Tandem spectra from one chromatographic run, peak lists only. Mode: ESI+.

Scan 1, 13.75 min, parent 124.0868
[83.057, 2] [124.087, 100]

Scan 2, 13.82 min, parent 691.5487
[184.903, 3] [213.167, 2] [220.965, 2]
[223.129, 2] [321.149, 1] [335.226, 2]
[353.241, 2] [358.096, 2] [370.247, 2]
[415.285, 3] [429.377, 1] [434.011, 2]
[543.434, 2] [549.489, 2] [579.988, 2]
[648.467, 2] [688.573, 5] [691.549, 100]

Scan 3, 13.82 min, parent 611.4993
[170.038, 8] [235.186, 6] [263.163, 17]
[275.173, 5] [281.804, 5] [282.313, 18]
[283.323, 5] [293.862, 5] [297.208, 7]
[370.362, 6] [568.480, 5] [608.426, 6]
[608.685, 8] [608.745, 5] [609.341, 8]
[609.413, 7] [609.484, 22] [611.500, 100]

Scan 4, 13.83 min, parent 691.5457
[101.075, 1] [102.055, 1] [119.087, 1]
[257.183, 1] [265.274, 1] [267.180, 1]
[351.253, 1] [353.264, 1] [354.261, 1]
[415.282, 2] [489.495, 1] [560.508, 1]
[688.474, 1] [688.511, 1] [688.553, 1]
[689.534, 1] [689.574, 1] [691.548, 100]

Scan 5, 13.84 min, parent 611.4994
[104.990, 4] [175.137, 6] [223.114, 5]
[263.164, 21] [282.328, 9] [303.830, 6]
[441.045, 6] [443.025, 5] [508.882, 5]
[520.588, 5] [521.607, 5] [608.413, 7]
[608.669, 6] [609.061, 7] [609.347, 11]
[609.425, 10] [609.485, 16] [611.501, 100]

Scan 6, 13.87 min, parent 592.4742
[174.091, 3] [188.106, 4] [202.122, 9]
[203.129, 4] [217.145, 10] [322.147, 3]
[533.428, 3] [536.502, 3] [547.446, 3]
[548.404, 6] [549.410, 6] [576.441, 46]
[577.446, 28] [578.453, 5] [589.313, 4]
[589.550, 5] [590.477, 19] [592.474, 100]

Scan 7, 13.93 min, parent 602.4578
[188.104, 9] [197.014, 7] [214.756, 8]
[322.148, 25] [326.177, 8] [334.151, 8]
[336.158, 9] [337.165, 14] [376.192, 19]
[386.327, 9] [394.744, 8] [446.277, 9]
[502.358, 9] [557.515, 7] [572.406, 16]
[599.520, 16] [600.707, 9] [602.454, 100]

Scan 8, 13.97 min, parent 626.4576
[175.913, 5] [202.125, 10] [223.022, 6]
[306.150, 7] [310.099, 5] [345.240, 7]
[350.179, 5] [366.199, 9] [440.205, 5]
[543.367, 11] [544.376, 7] [560.506, 6]
[561.493, 5] [570.852, 6] [582.405, 6]
[610.422, 10] [611.416, 6] [626.454, 100]

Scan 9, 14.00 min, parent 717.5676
[221.187, 3] [232.903, 4] [264.842, 5]
[300.061, 4] [314.094, 4] [342.220, 8]
[387.300, 6] [415.284, 4] [419.338, 5]
[552.389, 5] [577.338, 4] [626.558, 6]
[647.216, 4] [653.604, 5] [714.597, 6]
[715.456, 9] [715.602, 5] [717.565, 100]

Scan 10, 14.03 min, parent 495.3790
[90.975, 19] [119.006, 8] [158.967, 15]
[166.098, 13] [181.088, 8] [233.135, 8]
[262.927, 9] [274.799, 10] [318.790, 10]
[350.804, 8] [357.074, 9] [384.730, 10]
[389.154, 8] [439.353, 9] [451.277, 10]
[489.815, 8] [493.258, 12] [495.379, 100]

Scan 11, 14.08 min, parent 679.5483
[101.068, 1] [116.967, 1] [142.935, 1]
[253.141, 2] [286.221, 2] [339.241, 1]
[353.268, 1] [377.270, 1] [417.243, 1]
[512.256, 2] [539.304, 1] [603.986, 1]
[612.540, 2] [660.579, 1] [677.068, 2]
[677.424, 1] [677.508, 3] [679.548, 100]

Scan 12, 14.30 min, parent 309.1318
[82.947, 9] [100.111, 7] [151.012, 8]
[162.997, 11] [175.037, 9] [176.003, 11]
[223.136, 11] [228.138, 7] [307.150, 7]
[307.195, 14] [307.244, 9] [309.132, 100]

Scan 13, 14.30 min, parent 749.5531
[107.963, 4] [164.920, 6] [213.154, 6]
[226.946, 5] [335.217, 6] [362.926, 4]
[420.247, 4] [470.361, 4] [493.333, 5]
[587.523, 7] [679.533, 4] [679.570, 4]
[680.555, 8] [702.992, 4] [723.516, 9]
[746.501, 4] [747.557, 7] [749.553, 100]

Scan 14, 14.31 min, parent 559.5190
[101.070, 2] [205.045, 2] [216.932, 2]
[227.053, 1] [258.965, 2] [324.984, 2]
[325.022, 2] [344.682, 2] [352.806, 2]
[352.884, 2] [396.982, 2] [420.946, 2]
[433.092, 2] [490.045, 2] [545.498, 2]
[548.478, 2] [557.797, 2] [559.515, 100]

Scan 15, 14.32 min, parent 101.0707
[83.085, 15] [99.084, 5] [101.070, 100]

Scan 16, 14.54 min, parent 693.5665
[80.891, 1] [101.072, 1] [226.954, 2]
[284.820, 1] [289.114, 1] [301.688, 1]
[352.905, 1] [353.228, 1] [353.266, 3]
[354.271, 1] [405.738, 1] [422.874, 1]
[430.916, 1] [450.998, 1] [649.186, 1]
[687.820, 1] [691.437, 1] [693.566, 100]

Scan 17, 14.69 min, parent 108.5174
[80.939, 16] [97.008, 33] [98.011, 100]
[98.936, 35] [101.010, 19] [106.015, 29]

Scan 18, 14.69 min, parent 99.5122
[78.996, 6] [79.994, 3] [87.006, 5]
[88.005, 33] [88.034, 4] [89.003, 8]
[92.946, 3] [97.009, 100] [97.035, 3]
[97.131, 2] [98.007, 17]

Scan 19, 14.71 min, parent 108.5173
[80.943, 6] [87.002, 6] [89.011, 9]
[93.001, 9] [96.010, 23] [97.010, 40]
[97.947, 8] [98.014, 100] [100.010, 9]
[104.949, 5] [106.014, 23] [107.015, 19]

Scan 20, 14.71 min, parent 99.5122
[74.937, 2] [78.998, 4] [83.997, 5]
[87.004, 4] [88.005, 49] [89.003, 5]
[92.946, 5] [96.007, 2] [97.009, 100]
[98.007, 9]

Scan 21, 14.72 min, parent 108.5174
[86.006, 81] [87.004, 56] [88.004, 40]
[88.082, 12] [90.904, 10] [96.003, 29]
[97.008, 41] [98.014, 100] [98.950, 9]
[100.014, 15] [103.891, 12] [103.954, 10]

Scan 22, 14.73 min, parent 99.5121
[77.998, 4] [78.999, 5] [87.004, 16]
[88.004, 38] [89.003, 5] [96.008, 12]
[97.009, 100] [98.007, 12]

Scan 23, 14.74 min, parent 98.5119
[74.940, 3] [77.998, 4] [78.998, 3]
[86.006, 7] [87.004, 100] [88.003, 11]
[89.000, 2] [90.947, 2] [95.008, 4]
[96.009, 98] [97.009, 26]

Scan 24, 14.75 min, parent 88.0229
[74.939, 7] [76.930, 7] [77.002, 13]
[78.001, 20] [85.939, 12] [86.005, 100]
[88.025, 7]

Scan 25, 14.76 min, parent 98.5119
[77.999, 9] [82.997, 2] [86.006, 10]
[87.004, 100] [88.005, 5] [90.946, 6]
[95.010, 7] [96.009, 91] [97.010, 10]

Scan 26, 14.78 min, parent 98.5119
[77.999, 7] [82.997, 3] [86.006, 6]
[87.004, 100] [88.004, 2] [90.947, 3]
[95.010, 3] [96.009, 83] [97.009, 4]

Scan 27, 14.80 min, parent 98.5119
[77.999, 7] [86.007, 4] [87.004, 100]
[90.949, 3] [95.011, 5] [96.009, 75]
[97.009, 10]

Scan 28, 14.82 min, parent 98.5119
[77.999, 8] [86.006, 5] [87.004, 100]
[90.949, 2] [95.011, 5] [96.009, 92]
[97.009, 6]

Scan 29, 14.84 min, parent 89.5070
[77.999, 10] [86.006, 7] [87.004, 100]

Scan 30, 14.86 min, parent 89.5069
[77.999, 7] [86.006, 10] [87.004, 100]

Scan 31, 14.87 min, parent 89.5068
[77.998, 6] [86.007, 7] [87.004, 100]

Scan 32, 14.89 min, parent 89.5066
[77.999, 7] [86.005, 6] [87.004, 100]

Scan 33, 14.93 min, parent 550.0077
[113.964, 6] [115.961, 26] [133.969, 29]
[184.951, 4] [247.933, 7] [433.935, 5]
[451.680, 4] [486.896, 3] [492.557, 4]
[526.020, 4] [526.992, 100] [527.494, 13]
[527.994, 12] [528.992, 5] [536.994, 6]
[537.998, 10] [538.463, 4] [538.505, 8]

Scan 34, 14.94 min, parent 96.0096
[77.999, 15] [85.008, 2] [86.007, 36]
[87.004, 100] [87.041, 2] [88.007, 4]
[90.949, 13] [92.045, 2] [93.008, 2]
[96.010, 64]

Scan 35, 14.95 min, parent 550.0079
[115.962, 12] [133.974, 17] [186.966, 5]
[526.929, 5] [526.995, 100] [527.491, 27]
[528.506, 5] [529.983, 5] [536.997, 8]
[537.497, 8] [537.992, 8] [538.337, 6]
[538.497, 84] [539.006, 18] [539.507, 14]
[540.000, 13] [540.504, 5] [545.962, 7]

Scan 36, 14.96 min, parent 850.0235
[141.099, 8] [237.944, 6] [246.919, 6]
[299.931, 6] [319.925, 5] [359.941, 5]
[471.955, 6] [523.964, 8] [543.964, 8]
[563.964, 10] [675.973, 21] [677.998, 5]
[695.997, 6] [767.687, 6] [789.220, 6]
[808.001, 100] [808.993, 6] [809.017, 6]

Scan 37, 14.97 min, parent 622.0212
[145.017, 14] [208.879, 12] [245.944, 16]
[266.914, 14] [287.945, 19] [288.903, 12]
[311.957, 17] [356.823, 14] [418.744, 14]
[460.667, 15] [547.091, 12] [549.123, 16]
[550.194, 20] [578.266, 17] [583.024, 17]
[589.122, 21] [594.806, 14] [622.024, 100]

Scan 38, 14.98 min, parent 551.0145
[115.959, 9] [133.971, 20] [192.938, 9]
[523.758, 10] [525.982, 15] [526.992, 100]
[527.490, 29] [527.991, 30] [537.010, 15]
[537.507, 12] [537.997, 10] [538.504, 90]
[538.911, 10] [538.996, 30] [539.500, 43]
[540.000, 16] [540.495, 20] [540.998, 12]

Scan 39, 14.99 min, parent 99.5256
[78.000, 10] [79.018, 2] [86.007, 7]
[87.004, 100] [88.004, 8] [88.025, 5]
[90.948, 20] [95.011, 4] [96.009, 47]
[97.009, 10]

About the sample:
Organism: Mus musculus
Acquired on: maXis
Antibiotics: none
Material: feces
Strain: FVB
Method: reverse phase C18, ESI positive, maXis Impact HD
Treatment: normal chow diet
Extract: ethanol-water (9:1)
Time: 2-3 months
Data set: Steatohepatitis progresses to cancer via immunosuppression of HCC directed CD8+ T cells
